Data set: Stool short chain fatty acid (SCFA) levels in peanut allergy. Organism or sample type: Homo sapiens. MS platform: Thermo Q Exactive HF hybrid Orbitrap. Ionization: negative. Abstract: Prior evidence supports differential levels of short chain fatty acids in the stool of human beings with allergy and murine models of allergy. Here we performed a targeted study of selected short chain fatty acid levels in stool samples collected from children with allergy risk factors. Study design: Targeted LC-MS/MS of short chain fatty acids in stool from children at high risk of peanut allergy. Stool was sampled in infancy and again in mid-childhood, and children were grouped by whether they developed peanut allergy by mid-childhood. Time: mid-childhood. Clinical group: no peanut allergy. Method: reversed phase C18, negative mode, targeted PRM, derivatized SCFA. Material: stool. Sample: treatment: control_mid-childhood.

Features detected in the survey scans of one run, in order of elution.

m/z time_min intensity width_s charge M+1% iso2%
344.161 9.22 8.1e3 3 - - -
335.890 9.23 1.8e4 63 - - -
421.080 9.23 2.6e4 2 - - -
341.160 9.23 2.4e4 10 - - -
246.935 9.23 2.1e4 6 - - -
382.051 9.23 1.9e4 3 - - -
208.931 9.23 1.6e4 6 - - -
489.315 9.24 3.0e4 3 - - -
196.946 9.24 2.0e4 4 - - -
396.890 9.24 2.0e4 38 - - -
199.898 9.24 1.7e4 2 - - -
375.118 9.24 1.6e4 3 - - -
356.923 9.24 1.4e4 3 - - -
283.218 9.25 2.2e4 3 - - -
443.865 9.25 1.9e4 7 - - -
339.052 9.26 2.2e4 4 - - -
229.165 9.26 2.1e4 4 - - -
389.076 9.26 1.9e4 3 - - -
356.147 9.26 1.6e4 3 - - -
448.041 9.26 3.0e4 5 - - -
342.130 9.26 3.0e4 3 - - -
459.073 9.26 2.7e4 6 - - -
457.064 9.26 2.6e4 4 - - -
241.135 9.26 2.6e4 3 - - -
298.152 9.26 2.0e4 3 - - -
358.147 9.26 1.9e4 3 - - -
436.876 9.27 2.5e4 15 - - -
284.131 9.27 2.4e4 5 - - -
359.140 9.27 2.1e4 4 - - -
362.875 9.27 1.6e4 5 - - -
278.118 9.27 2.7e4 2 - - -
222.915 9.27 2.3e4 8 - - -
343.905 9.27 2.1e4 3 - - -
289.153 9.27 1.8e4 2 - - -
469.912 9.27 1.5e4 3 - - -
159.101 9.27 1.2e4 4 - - -
343.042 9.28 1.3e4 2 - - -
213.022 9.28 1.3e4 13 - - -
331.932 9.29 1.6e4 13 - - -
311.095 9.29 1.2e4 2 - - -
